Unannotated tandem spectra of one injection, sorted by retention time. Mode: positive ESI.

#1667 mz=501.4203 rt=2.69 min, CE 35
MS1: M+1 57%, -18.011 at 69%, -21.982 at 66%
**minor** 105.069, 159.065, 381.299, 397.357
**major** 501.419

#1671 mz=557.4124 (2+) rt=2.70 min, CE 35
**minor** 360.275, 734.964, 1094.383
**moderate** 134.089, 178.114, 199.124, 221.137, 428.764, 549.398, 585.910, 921.690
**major** 133.085, 173.458, 177.112

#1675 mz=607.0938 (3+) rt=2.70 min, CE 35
**moderate** 163.365, 173.467, 199.124, 213.065, 233.703, 240.341, 415.883, 477.765, 499.771, 661.795, 766.208, 1637.149
**major** 173.457, 177.112

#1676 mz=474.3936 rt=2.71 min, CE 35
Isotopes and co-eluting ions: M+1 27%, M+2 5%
**moderate** 81.895, 144.905, 202.015, 275.278
**major** 69.070, 105.070, 157.120, 179.904, 198.786, 310.002, 379.130, 383.334, 393.315, 411.327

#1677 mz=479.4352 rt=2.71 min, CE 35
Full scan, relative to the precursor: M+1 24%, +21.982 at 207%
**minor** 70.045, 89.060, 105.069, 210.882, 238.015, 274.239, 375.374, 399.222, 409.357, 423.375
**major** 479.435

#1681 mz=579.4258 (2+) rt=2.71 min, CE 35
**minor** 265.164, 353.218, 357.334, 571.411, 608.379, 679.411
**moderate** 117.091, 177.112, 199.124, 221.138, 313.309, 450.275
**major** 133.085, 173.462

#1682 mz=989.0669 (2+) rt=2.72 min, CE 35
**minor** 333.848, 607.611, 678.368, 718.527, 1121.202, 1154.061, 1387.392, 1911.785
**moderate** 186.075, 204.086, 1774.038, 1776.049
**major** 173.460, 1775.038

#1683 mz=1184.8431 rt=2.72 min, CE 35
**moderate** 110.023
**major** 118.160, 144.834, 154.183, 197.057, 238.846, 447.406, 484.774, 544.659, 611.368, 852.279, 860.026

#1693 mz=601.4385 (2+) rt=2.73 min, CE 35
**minor** 158.245, 221.138, 225.705, 259.764, 268.082, 332.231, 340.457, 451.755, 456.609, 525.214, 715.457
**moderate** 133.086, 177.112
**major** 173.462

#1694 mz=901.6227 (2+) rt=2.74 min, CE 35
**moderate** 177.111, 191.147, 199.230, 200.128, 243.586, 517.352, 677.001, 811.154, 903.124, 918.540, 1290.678, 1650.467
**major** 173.454, 173.465

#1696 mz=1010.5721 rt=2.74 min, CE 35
**major** 126.115, 134.148, 138.066, 153.949, 160.997, 166.029, 242.737, 284.277, 294.181, 842.231

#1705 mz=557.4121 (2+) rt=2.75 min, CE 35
**moderate** 177.112, 201.126, 233.417, 256.227, 257.009, 327.561, 350.089, 392.344, 403.417, 414.632, 739.336, 821.945
**major** 133.086, 173.463

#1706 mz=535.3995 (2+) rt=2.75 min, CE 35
**moderate** 134.089, 166.097, 173.454, 177.112, 256.230, 299.362, 319.192, 406.751, 517.473, 551.869, 574.735, 1068.363
**major** 133.085, 173.463

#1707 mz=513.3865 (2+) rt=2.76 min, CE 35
**moderate** 173.467, 199.125, 221.138, 295.980, 327.201, 328.205, 384.234, 477.418, 478.252, 496.392, 723.440
**major** 133.085, 173.458, 177.112

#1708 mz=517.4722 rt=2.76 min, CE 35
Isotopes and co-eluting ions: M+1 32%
**minor** 321.252, 499.424, 499.462
**major** 517.472

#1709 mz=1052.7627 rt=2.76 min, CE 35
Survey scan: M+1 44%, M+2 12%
**moderate** 183.151, 193.985, 221.870, 239.260, 292.768, 567.680, 577.100, 672.861, 834.053, 914.947, 1044.507
**major** 133.085, 177.112, 1036.739

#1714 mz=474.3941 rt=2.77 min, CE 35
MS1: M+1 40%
**moderate** 69.049, 95.085, 98.879, 167.099, 169.156, 188.833, 251.267
**major** 69.070, 83.085, 420.345, 474.388

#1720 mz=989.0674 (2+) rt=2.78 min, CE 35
**minor** 317.947, 490.287, 508.397, 756.384, 778.741, 1833.204, 1943.828
**moderate** 173.456, 173.466, 186.076, 204.086, 1776.045
**major** 1774.036, 1775.041

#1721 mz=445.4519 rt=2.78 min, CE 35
**minor** 102.138, 107.974, 131.015, 154.181, 165.090, 171.195, 215.091, 290.008, 375.373, 389.391
**major** 445.451

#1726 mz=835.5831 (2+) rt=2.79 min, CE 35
**minor** 221.138, 837.093, 838.050
**moderate** 177.112, 278.055, 385.365, 488.748, 505.163, 798.275, 932.669, 1445.533, 1527.873
**major** 173.461, 837.588

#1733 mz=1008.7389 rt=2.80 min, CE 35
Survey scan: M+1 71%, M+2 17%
**moderate** 108.901, 109.081, 112.104, 122.997, 377.800, 439.081, 496.236
**major** 133.085, 177.112, 776.107, 993.712

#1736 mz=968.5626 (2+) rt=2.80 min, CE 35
**minor** 490.287, 548.712, 575.495, 591.335, 695.425, 1163.828, 1249.142, 1776.059
**moderate** 162.076, 508.398, 968.557, 1774.034, 1775.049
**major** 173.460

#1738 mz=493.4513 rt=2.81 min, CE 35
**minor** 75.877, 89.059, 105.070, 106.934, 133.086, 315.775, 400.837, 423.374, 428.712, 490.111
**major** 493.451

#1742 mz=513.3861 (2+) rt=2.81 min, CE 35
**moderate** 117.091, 134.089, 173.456, 173.466, 177.112, 199.124, 221.138, 313.310, 327.201, 384.236, 547.333, 591.357, 696.436
**major** 133.086

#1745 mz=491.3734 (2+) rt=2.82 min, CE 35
**moderate** 134.089, 147.357, 173.456, 173.465, 199.125, 221.138, 221.640, 288.922, 356.848, 362.222, 362.724, 504.303
**major** 133.085, 177.112

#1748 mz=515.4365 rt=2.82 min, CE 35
**minor** 239.072, 243.136, 363.910, 382.303, 386.952, 391.382, 426.190
**moderate** 89.059, 105.070, 133.086, 231.112, 497.409, 497.446
**major** 515.432

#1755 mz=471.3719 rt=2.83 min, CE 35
**moderate** 89.975, 103.954, 105.069, 114.071, 132.871, 239.140, 239.155, 267.251, 272.835, 354.242, 356.953, 373.358
**major** 89.059, 133.086

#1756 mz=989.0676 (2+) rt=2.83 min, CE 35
**minor** 241.319, 313.718, 490.288, 508.402, 575.433, 742.660, 1622.521, 1834.663
**moderate** 173.467, 186.076, 204.086, 1775.038
**major** 173.458, 1774.036

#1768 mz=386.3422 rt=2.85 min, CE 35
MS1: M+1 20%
**minor** 69.972, 105.108, 120.136, 161.083, 174.091, 187.962
**major** 386.342

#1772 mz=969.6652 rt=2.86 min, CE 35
**minor** 126.099, 129.102, 129.900, 134.170, 143.918, 162.075, 243.173, 551.575, 578.315, 792.540, 944.989
**major** 969.666

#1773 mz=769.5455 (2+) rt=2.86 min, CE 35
**moderate** 173.458, 173.467, 175.096, 199.125, 221.138, 309.190, 341.341, 385.367, 761.028, 761.532, 769.544, 1168.842
**major** 133.085, 177.112

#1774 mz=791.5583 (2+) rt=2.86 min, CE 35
**moderate** 173.456, 173.466, 177.112, 199.125, 221.138, 243.151, 265.164, 341.340, 353.216, 385.367, 791.567, 1092.669, 1257.902
**major** 133.085

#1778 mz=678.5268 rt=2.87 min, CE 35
**moderate** 96.974, 114.127, 128.095, 146.028, 184.073, 226.766, 227.201, 285.196, 355.372, 494.451, 533.448, 592.750
**major** 678.530

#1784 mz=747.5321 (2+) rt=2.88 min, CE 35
**minor** 1082.799
**moderate** 134.089, 173.458, 177.112, 221.138, 230.152, 341.341, 731.541, 740.020, 749.036, 749.531, 1006.621, 1258.899
**major** 133.085

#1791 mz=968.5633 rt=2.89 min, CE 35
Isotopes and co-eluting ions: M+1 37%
**moderate** 108.888
**major** 129.102, 143.124, 206.845, 209.164, 291.931, 508.397, 577.788, 958.006

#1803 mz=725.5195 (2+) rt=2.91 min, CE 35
**minor** 199.124, 309.190, 1022.400
**moderate** 131.070, 177.112, 221.138, 385.369, 395.080, 717.003, 717.506, 725.514, 1049.643
**major** 133.085, 173.462

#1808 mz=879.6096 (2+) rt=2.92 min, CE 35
**minor** 160.042, 173.043, 241.018, 287.663, 376.609, 542.542, 655.064, 723.599, 906.003, 1434.321
**major** 173.461, 881.614

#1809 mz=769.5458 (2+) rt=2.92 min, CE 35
**minor** 131.070
**moderate** 173.456, 173.466, 177.112, 199.125, 221.138, 309.190, 341.342, 353.215, 385.368, 761.532, 769.544, 1048.644
**major** 133.085

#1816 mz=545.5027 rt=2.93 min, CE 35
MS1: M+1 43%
**moderate** 72.038, 77.027, 83.081, 92.087, 105.069, 136.875, 313.156, 350.287, 353.239, 520.479
**major** 528.496

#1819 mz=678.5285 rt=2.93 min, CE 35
**minor** 82.874, 114.127, 164.022, 217.155, 299.870, 399.886, 450.970
**moderate** 128.143, 184.073
**major** 678.530

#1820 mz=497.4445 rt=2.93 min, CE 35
**moderate** 71.085, 89.059, 103.039, 133.086, 134.089, 150.102, 211.076, 242.219, 259.225, 283.175, 284.179, 430.218
**major** 497.447

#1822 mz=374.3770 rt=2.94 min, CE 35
**major** 69.938, 69.971, 106.899, 161.909, 167.971, 250.769, 289.974, 304.300, 374.381

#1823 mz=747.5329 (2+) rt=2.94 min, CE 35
**minor** 131.070, 353.217, 739.020, 872.537
**moderate** 173.459, 177.112, 199.125, 221.138, 309.190, 341.341, 385.367, 739.522, 747.542
**major** 133.085

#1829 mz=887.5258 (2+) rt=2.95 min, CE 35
**moderate** 151.195, 177.111, 184.185, 197.702, 203.501, 226.580, 252.540, 300.982, 310.172, 360.296, 623.477, 1421.318, 1683.308
**major** 173.460

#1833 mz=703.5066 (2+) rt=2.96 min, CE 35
**moderate** 173.454, 199.125, 221.138, 309.190, 341.341, 385.368, 694.993, 695.495, 872.539, 960.590, 1004.618
**major** 133.085, 173.464, 177.112

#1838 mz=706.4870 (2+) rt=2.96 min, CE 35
**moderate** 133.085, 173.455, 196.504, 220.977, 250.690, 281.633, 368.232, 691.901, 706.495, 877.488, 922.525, 1009.569, 1138.201
**major** 173.465

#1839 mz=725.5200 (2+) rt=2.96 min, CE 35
**moderate** 173.454, 177.112, 199.125, 221.138, 229.651, 341.341, 385.367, 717.008, 717.506, 725.518, 960.592, 1213.865
**major** 133.086, 173.463

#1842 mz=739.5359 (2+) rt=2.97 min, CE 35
**moderate** 133.086, 147.335, 147.345, 147.354, 147.365, 147.375, 225.558, 341.756, 408.531, 739.537, 1079.091, 1433.004, 1434.005
**major** 173.459

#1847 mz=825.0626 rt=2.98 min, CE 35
**moderate** 89.059, 135.171, 197.945, 408.336, 524.978, 606.234, 725.065
**major** 227.200, 255.231

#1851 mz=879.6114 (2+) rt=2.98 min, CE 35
**minor** 159.326, 161.451, 162.707, 180.734, 191.794, 198.512, 200.413, 244.700, 288.114, 327.187, 1091.834
**moderate** 173.453
**major** 173.462, 881.613

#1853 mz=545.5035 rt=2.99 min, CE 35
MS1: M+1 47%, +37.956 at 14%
**minor** 349.285, 527.492
**major** 545.503

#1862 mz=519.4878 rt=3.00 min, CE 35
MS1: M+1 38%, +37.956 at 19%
**minor** 73.028, 89.059, 133.085, 501.478
**major** 519.488

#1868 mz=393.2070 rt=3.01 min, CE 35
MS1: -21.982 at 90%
**moderate** 102.019, 116.052, 190.943, 204.087, 237.822, 249.888, 361.358, 380.679, 389.835
**major** 172.115, 393.210

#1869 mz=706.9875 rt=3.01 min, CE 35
**major** 89.060, 121.989, 133.087, 195.964, 231.266, 258.273, 263.309, 305.376, 326.846, 346.004, 392.102, 444.939, 676.264

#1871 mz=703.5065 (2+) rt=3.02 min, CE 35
**minor** 175.096, 309.189, 341.341, 353.216, 398.248, 1169.838
**moderate** 177.112, 199.125, 221.138, 695.499, 703.498, 1168.851
**major** 133.086, 173.462

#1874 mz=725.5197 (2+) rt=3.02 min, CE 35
**minor** 431.614, 647.487, 661.188, 1093.670, 1135.462
**moderate** 173.467, 177.112, 221.138, 309.189, 341.342, 353.218, 725.522
**major** 133.085, 173.458

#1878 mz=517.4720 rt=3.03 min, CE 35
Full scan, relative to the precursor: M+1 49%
**minor** 77.037, 79.925, 83.938, 89.060, 133.044, 133.847
**moderate** 499.462
**major** 517.472

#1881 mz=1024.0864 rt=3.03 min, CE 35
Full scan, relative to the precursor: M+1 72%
**moderate** 105.871
**major** 126.054, 142.833, 204.086, 285.218, 373.246, 402.660, 469.215, 480.665, 582.019, 618.317, 644.686, 879.477

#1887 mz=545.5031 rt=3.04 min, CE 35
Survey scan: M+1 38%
**minor** 349.284, 527.493
**major** 545.503

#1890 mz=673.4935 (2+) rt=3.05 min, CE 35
**moderate** 147.346, 147.366, 173.455, 177.112, 309.190, 459.282, 460.283, 1222.117, 1302.083
**major** 133.085, 147.355, 173.464, 1300.927, 1301.924

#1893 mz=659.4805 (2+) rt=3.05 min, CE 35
**minor** 203.966, 258.505
**moderate** 117.091, 131.070, 173.455, 178.115, 221.138, 493.328, 794.944, 1211.023, 1219.590
**major** 133.085, 173.465, 177.112

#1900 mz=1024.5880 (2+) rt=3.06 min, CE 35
**moderate** 173.467, 176.526, 196.956, 204.086, 209.928, 256.477, 331.095, 639.446, 701.057, 1385.559, 1474.594, 1498.601, 1728.911
**major** 173.457

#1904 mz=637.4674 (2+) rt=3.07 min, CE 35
**moderate** 134.089, 177.111, 178.115, 221.138, 275.067, 353.022, 630.460, 731.203, 833.466, 907.194, 1189.941
**major** 133.085, 173.463, 639.581

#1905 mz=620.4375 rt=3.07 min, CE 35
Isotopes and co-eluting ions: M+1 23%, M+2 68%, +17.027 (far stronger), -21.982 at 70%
**minor** 109.032, 113.095, 121.064, 473.852
**moderate** 89.059, 133.086, 177.112, 233.189, 277.216, 603.410
**major** 620.442

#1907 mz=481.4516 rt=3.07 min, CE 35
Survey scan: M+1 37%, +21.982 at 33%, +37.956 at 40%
**minor** 105.070, 238.172, 351.332, 425.389
**major** 481.451

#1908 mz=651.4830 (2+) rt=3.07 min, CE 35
**moderate** 147.333, 147.352, 147.372, 147.382, 177.112, 309.189, 444.896, 1064.096
**major** 133.085, 147.362, 173.456, 173.466, 1256.898, 1257.905

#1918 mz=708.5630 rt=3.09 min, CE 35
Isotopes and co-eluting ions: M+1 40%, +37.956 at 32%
**moderate** 89.060, 227.201, 344.258, 405.350, 451.355, 495.267, 551.331, 607.395, 663.509
**major** 86.097, 231.172, 433.346, 550.426, 663.456

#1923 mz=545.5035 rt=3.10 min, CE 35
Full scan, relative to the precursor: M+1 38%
**minor** 349.285, 527.493
**major** 545.503

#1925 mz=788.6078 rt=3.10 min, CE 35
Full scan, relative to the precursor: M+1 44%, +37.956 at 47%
**moderate** 97.064, 110.033, 168.058, 168.066, 171.810, 188.809, 251.839
**major** 89.060, 133.085, 151.075, 184.073, 378.721, 627.741, 772.585

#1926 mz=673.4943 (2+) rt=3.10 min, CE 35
**moderate** 147.349, 147.359, 147.370, 177.112, 241.216, 296.147, 459.280, 460.283, 474.258, 1300.920
**major** 133.085, 173.462, 673.486, 1301.929

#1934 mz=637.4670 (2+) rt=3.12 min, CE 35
**minor** 126.270, 135.543, 143.725, 148.057, 186.126, 191.107, 211.609, 219.161, 328.693
**moderate** 177.112, 221.138, 353.584
**major** 133.086, 173.461

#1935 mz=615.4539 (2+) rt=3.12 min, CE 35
**moderate** 158.735, 165.914, 173.455, 177.112, 184.156, 330.552, 503.012, 650.847, 715.415, 809.955, 983.151, 997.265
**major** 133.086, 173.464

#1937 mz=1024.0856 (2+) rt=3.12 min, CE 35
**minor** 204.086, 244.870
**moderate** 173.467, 349.029, 379.054, 451.133, 733.862, 841.511, 899.644, 1063.612, 1125.335, 1380.931, 1600.566
**major** 173.457

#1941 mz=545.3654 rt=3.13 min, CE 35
**moderate** 349.285
**major** 527.493

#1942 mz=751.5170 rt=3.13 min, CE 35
**minor** 93.880, 102.966, 104.967, 107.894, 109.058, 167.004, 178.817, 192.967, 206.830, 279.017, 467.950, 629.273
**major** 751.517

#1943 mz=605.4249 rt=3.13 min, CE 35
**minor** 159.091, 204.135, 218.877, 365.260, 573.497
**major** 605.422

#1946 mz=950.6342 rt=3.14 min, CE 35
**minor** 145.160, 166.133, 219.174, 221.018, 287.133, 470.169, 557.393, 606.177, 644.654
**moderate** 203.106
**major** 259.169

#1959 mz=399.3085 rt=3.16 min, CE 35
**moderate** 63.048, 140.823
**major** 399.308

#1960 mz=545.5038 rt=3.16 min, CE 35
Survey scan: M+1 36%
**minor** 349.284, 527.493
**major** 545.503

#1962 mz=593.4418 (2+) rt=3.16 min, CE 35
**minor** 459.289
**moderate** 117.091, 147.359, 173.458, 173.468, 177.112, 199.125, 221.138, 385.367, 585.428, 697.440, 905.698, 993.750
**major** 133.086

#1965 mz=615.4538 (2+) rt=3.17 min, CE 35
**moderate** 173.455, 177.112, 199.125, 221.138, 265.163, 283.336, 309.190, 347.624, 545.706, 553.504, 767.453, 1026.935
**major** 133.086, 173.465

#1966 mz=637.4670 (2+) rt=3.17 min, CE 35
**moderate** 147.335, 147.344, 147.364, 147.374, 253.287, 291.996, 309.192, 486.301, 616.055
**major** 133.086, 147.354, 173.457, 173.466, 177.112

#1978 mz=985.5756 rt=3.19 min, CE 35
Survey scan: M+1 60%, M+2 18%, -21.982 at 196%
**minor** 170.827, 300.875, 473.313, 491.324, 572.925, 608.380, 654.385, 755.447, 761.924, 788.246, 801.454, 868.532
**moderate** 914.538
**major** 985.574

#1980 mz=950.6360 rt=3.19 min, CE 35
**minor** 96.101, 115.116, 188.893, 205.870, 213.020, 243.739, 837.026
**moderate** 203.106
**major** 259.168

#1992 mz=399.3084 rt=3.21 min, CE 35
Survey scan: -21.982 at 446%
**moderate** 95.869, 104.967, 144.080, 297.743
**major** 399.308

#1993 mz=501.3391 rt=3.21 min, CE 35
**moderate** 106.070, 135.054, 146.910, 182.979, 205.965, 247.835, 443.885
**major** 501.338

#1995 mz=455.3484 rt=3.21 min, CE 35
**major** 74.890, 80.063, 151.184, 164.875, 188.821, 191.019, 231.096, 238.167, 242.137, 345.237, 398.060

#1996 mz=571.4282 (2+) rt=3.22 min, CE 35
**minor** 147.377, 309.190, 591.358
**moderate** 117.091, 147.356, 147.366, 173.460, 199.125, 221.138, 428.261, 554.435, 635.382
**major** 133.085, 177.112

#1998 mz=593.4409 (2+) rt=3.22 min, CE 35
**minor** 117.091, 146.093, 165.956, 208.140, 230.079, 265.164, 266.746, 419.477, 723.445, 846.986
**moderate** 177.112, 221.138
**major** 133.085, 173.459

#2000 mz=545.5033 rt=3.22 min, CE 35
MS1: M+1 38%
**minor** 349.285, 527.493
**major** 545.503

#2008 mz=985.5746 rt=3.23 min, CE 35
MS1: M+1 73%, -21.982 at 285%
**minor** 351.131, 464.214, 473.314, 491.324, 535.250, 608.381, 654.387, 755.450, 782.457, 868.534, 896.524
**moderate** 801.455, 914.538
**major** 985.574

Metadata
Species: Homo sapiens
MS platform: Obitrap ID-X Tribrid
Method: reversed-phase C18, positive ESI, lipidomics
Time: 219 days post-mortem
Material: tibial bone
Decomposition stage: Skeletonised
Clinical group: deceased body donor
Study: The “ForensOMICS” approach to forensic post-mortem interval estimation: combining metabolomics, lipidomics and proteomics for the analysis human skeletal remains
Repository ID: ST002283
